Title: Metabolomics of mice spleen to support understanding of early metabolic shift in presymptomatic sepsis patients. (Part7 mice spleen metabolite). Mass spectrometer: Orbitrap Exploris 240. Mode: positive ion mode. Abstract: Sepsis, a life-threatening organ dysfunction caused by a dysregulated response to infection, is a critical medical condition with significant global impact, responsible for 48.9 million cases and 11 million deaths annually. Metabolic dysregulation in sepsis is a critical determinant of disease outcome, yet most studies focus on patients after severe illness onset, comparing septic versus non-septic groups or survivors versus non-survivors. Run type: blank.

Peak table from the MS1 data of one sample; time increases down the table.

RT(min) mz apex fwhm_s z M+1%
9.19 746.561 1.9e5 10 - -
9.19 834.215 1.6e5 7 - -
9.19 572.437 1.4e5 7 - -
9.19 350.327 1.4e5 5 - -
9.19 654.259 1.0e5 6 - -
9.19 127.075 7.6e4 4 - -
9.19 237.185 7.4e4 5 - -
9.19 287.149 7.1e4 6 - -
9.19 323.916 6.9e4 6 - -
9.20 326.378 3.6e5 4 - -
9.20 387.274 2.2e5 5 - -
9.20 528.411 1.8e5 7 - -
9.20 341.267 1.7e5 4 - -
9.20 115.039 1.4e5 11 - -
9.20 244.191 1.0e5 6 - -
9.20 392.287 8.9e4 6 - -
9.21 484.385 2.5e5 6 - -
9.21 667.479 1.4e5 11 - -
9.21 428.270 1.4e5 5 - -
9.21 295.226 1.2e5 5 - -
9.21 195.174 1.1e5 5 - -
9.21 313.236 1.1e5 8 - -
9.21 267.268 7.9e4 7 - -
9.22 396.332 4.1e5 6 1 19
9.22 72.044 9.6e4 7 - -
9.22 86.060 7.6e4 8 - -
9.22 548.452 7.2e4 3 - -
9.23 437.374 1.7e5 3 - -
9.23 438.379 1.1e5 3 - -
9.23 413.266 1.1e5 7 - -
9.23 223.169 9.6e4 8 - -
9.24 637.468 2.8e5 20 2 58
9.24 300.290 2.1e5 4 - -
9.24 709.384 2.1e5 7 - -
9.24 214.217 1.6e5 9 - -
9.24 237.221 1.3e5 13 - -
9.24 834.394 1.1e5 7 - -
9.25 746.455 2.1e5 4 - -
9.25 226.217 1.6e5 3 - -
9.25 321.149 1.6e5 3 - -
9.25 377.254 1.5e5 5 - -
9.25 267.195 1.3e5 40 - -
9.26 109.101 4.1e5 5 - -
9.26 415.210 4.0e5 5 - -
9.26 95.085 3.9e5 5 - -
9.26 323.200 3.5e5 5 - -
9.26 306.264 3.3e5 4 - -
9.26 372.347 3.1e5 3 - -
9.26 201.185 3.0e5 3 - -
9.26 375.146 2.6e5 3 - -
9.26 394.329 2.4e5 3 - -
9.26 215.201 2.1e5 3 - -
9.26 315.234 2.0e5 3 - -
9.26 332.262 2.0e5 3 - -
9.26 337.216 1.7e5 4 - -
9.26 317.248 1.7e5 3 - -
9.26 645.968 1.6e5 12 - -
9.26 746.615 1.5e5 9 - -
9.26 513.322 1.1e5 47 - -
9.26 199.126 9.9e4 31 - -
9.26 97.101 9.6e4 22 - -
9.26 185.154 8.7e4 12 - -
9.26 112.039 8.1e4 7 - -
9.26 557.348 7.8e4 9 - -
9.28 709.284 2.7e5 7 - -
9.28 787.925 2.1e5 9 - -
9.28 237.148 1.4e5 7 - -
9.28 165.164 1.3e5 4 - -
9.28 408.296 1.2e5 4 - -
9.29 310.238 3.8e5 3 - -
9.29 503.205 3.4e5 4 - -
9.29 394.352 1.5e5 4 - -
9.29 746.668 1.5e5 3 - -
9.29 225.148 9.8e4 12 - -
9.30 233.190 3.5e5 4 - -
9.30 298.274 1.1e5 3 - -
9.30 282.242 1.1e5 3 - -
9.31 645.466 1.6e5 12 - -
9.31 499.314 7.5e4 3 - -
9.32 115.038 1.3e5 11 - -
9.32 364.834 8.8e4 5 - -
9.32 281.912 7.5e4 4 - -
9.32 86.060 6.8e4 7 - -
9.33 661.538 9.3e4 10 - -
9.34 246.862 8.1e4 7 - -
9.34 272.258 6.5e4 9 - -
9.35 407.337 1.8e5 3 - -
9.35 438.379 1.3e5 10 - -
9.35 197.117 6.3e4 4 - -
9.36 623.955 1.2e5 11 - -
9.36 512.795 9.9e4 9 - -
9.36 129.055 9.5e4 10 - -
9.36 372.892 8.2e4 4 - -
9.36 139.075 7.6e4 5 - -
9.36 445.290 7.5e4 4 - -
9.36 125.032 6.5e4 7 - -
9.38 267.268 1.3e5 84 - -
9.38 295.226 8.8e4 4 - -
9.38 296.899 8.5e4 6 - -
9.38 467.875 7.9e4 23 - -
